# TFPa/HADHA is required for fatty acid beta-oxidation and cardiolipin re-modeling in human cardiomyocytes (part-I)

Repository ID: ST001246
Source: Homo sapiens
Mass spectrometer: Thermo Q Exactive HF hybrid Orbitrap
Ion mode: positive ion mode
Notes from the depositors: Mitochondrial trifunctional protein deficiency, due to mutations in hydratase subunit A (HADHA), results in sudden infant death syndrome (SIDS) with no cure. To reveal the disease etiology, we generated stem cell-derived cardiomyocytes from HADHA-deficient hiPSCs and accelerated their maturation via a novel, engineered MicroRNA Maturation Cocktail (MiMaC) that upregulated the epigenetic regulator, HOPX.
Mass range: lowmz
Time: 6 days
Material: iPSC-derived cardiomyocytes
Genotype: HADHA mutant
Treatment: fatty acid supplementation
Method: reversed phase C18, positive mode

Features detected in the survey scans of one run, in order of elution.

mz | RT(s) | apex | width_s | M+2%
178.1227 | 620 | 6.7e4 | 2 | -
284.2778 | 620 | 6.5e4 | 5 | -
362.0177 | 620 | 6.1e4 | 10 | -
308.2075 | 620 | 5.7e4 | 4 | -
515.4129 | 620 | 5.4e4 | 11 | -
853.7246 | 620 | 2.3e5 | 6 | -
353.2659 | 620 | 7.8e4 | 31 | -
312.7822 | 620 | 7.0e4 | 17 | -
186.0445 | 620 | 6.2e4 | 8 | -
157.1699 | 620 | 5.8e4 | 8 | -
339.2362 | 621 | 1.4e5 | 5 | -
217.1048 | 621 | 1.2e5 | 2 | -
125.9863 | 621 | 6.2e4 | 5 | -
410.8564 | 621 | 6.1e4 | 4 | -
228.2325 | 621 | 5.5e4 | 7 | -
130.1533 | 621 | 2.4e5 | 5 | -
140.9036 | 621 | 6.3e4 | 33 | -
170.1175 | 621 | 4.8e4 | 4 | -
122.0965 | 622 | 5.9e4 | 7 | -
448.3502 | 622 | 5.2e4 | 9 | -
223.8837 | 622 | 1.2e5 | 7 | -
764.5733 | 622 | 6.9e4 | 5 | -
380.2651 | 622 | 5.4e4 | 3 | -
172.1332 | 623 | 5.8e4 | 24 | -
136.0618 | 623 | 5.5e4 | 3 | -
901.8039 | 624 | 2.4e5 | 3 | -
905.7548 | 624 | 2.2e5 | 3 | -
750.5578 | 624 | 2.2e5 | 10 | -
158.1539 | 624 | 2.0e5 | 14 | -
201.0582 | 624 | 1.2e5 | 7 | -
212.1972 | 624 | 1.1e5 | 12 | -
362.0175 | 624 | 6.5e4 | 11 | -
362.9262 | 624 | 5.4e4 | 4 | -
223.0969 | 625 | 5.3e4 | 4 | -
369.1278 | 625 | 5.1e4 | 9 | -
266.8495 | 625 | 1.2e5 | 11 | -
213.2279 | 625 | 1.1e5 | 6 | -
243.0194 | 625 | 7.5e4 | 24 | -
159.0267 | 625 | 6.8e4 | 8 | -
125.9863 | 625 | 5.1e4 | 3 | -
210.3123 | 626 | 1.9e5 | 6 | -
217.9689 | 626 | 1.9e5 | 6 | -
315.2101 | 626 | 1.6e5 | 6 | -
264.8525 | 626 | 1.2e5 | 3 | -
284.9449 | 626 | 5.5e4 | 8 | -
342.8689 | 626 | 1.2e5 | 6 | -
391.2993 | 626 | 7.8e4 | 7 | -
338.3416 | 627 | 2.4e5 | 12 | -
214.0320 | 627 | 2.3e5 | 7 | -
274.8813 | 627 | 1.1e5 | 18 | -
214.0669 | 627 | 1.9e5 | 3 | -
210.3152 | 627 | 1.8e5 | 2 | -
339.2362 | 627 | 1.7e5 | 5 | -
430.2438 | 627 | 6.3e4 | 11 | -
357.1477 | 627 | 5.5e4 | 6 | -
151.0303 | 628 | 1.5e5 | 4 | -
150.0231 | 628 | 6.6e4 | 11 | -
339.8015 | 628 | 5.5e4 | 8 | -
399.7571 | 628 | 5.2e4 | 3 | -
266.1469 | 628 | 4.9e4 | 3 | -
167.1542 | 628 | 6.7e4 | 10 | -
199.1828 | 628 | 6.6e4 | 8 | -
284.2777 | 628 | 6.5e4 | 10 | -
232.1140 | 628 | 5.5e4 | 7 | -
220.9343 | 629 | 1.2e5 | 8 | -
374.7348 | 629 | 7.0e4 | 8 | -
152.1069 | 629 | 5.8e4 | 2 | -
170.1174 | 629 | 5.6e4 | 4 | -
218.1516 | 629 | 1.2e5 | 8 | -
750.5573 | 629 | 2.4e5 | 3 | -
192.0735 | 629 | 1.9e5 | 2 | -
301.1210 | 629 | 1.1e5 | 5 | -
207.0921 | 629 | 6.0e4 | 10 | -
415.2114 | 630 | 1.8e5 | 2 | -
450.3577 | 630 | 1.5e5 | 3 | -
420.8848 | 630 | 1.3e5 | 7 | -
353.2657 | 630 | 1.2e5 | 9 | -
139.0478 | 630 | 1.1e5 | 3 | -
179.1432 | 630 | 5.6e4 | 8 | -
353.9862 | 630 | 4.7e4 | 4 | -
212.1972 | 630 | 5.6e4 | 7 | -
213.2324 | 631 | 2.0e5 | 4 | -
214.9522 | 631 | 2.0e5 | 3 | -
178.0951 | 631 | 1.8e5 | 5 | -
448.3502 | 631 | 1.1e5 | 7 | -
184.9857 | 631 | 6.3e4 | 11 | -
430.6966 | 631 | 6.2e4 | 5 | -
208.8911 | 631 | 2.0e5 | 5 | -
284.9104 | 631 | 5.9e4 | 4 | -
152.1068 | 631 | 5.7e4 | 4 | -
161.0067 | 631 | 4.7e4 | 4 | -
196.1802 | 632 | 1.7e5 | 12 | -
199.1806 | 632 | 1.6e5 | 9 | -
533.4419 | 632 | 1.4e5 | 3 | -
410.8558 | 632 | 1.2e5 | 3 | -
550.6286 | 632 | 6.6e4 | 4 | -
335.8687 | 632 | 1.2e5 | 31 | -
514.2232 | 632 | 5.2e4 | 6 | -
190.0498 | 632 | 1.6e5 | 2 | -
441.2970 | 632 | 1.3e5 | 3 | -
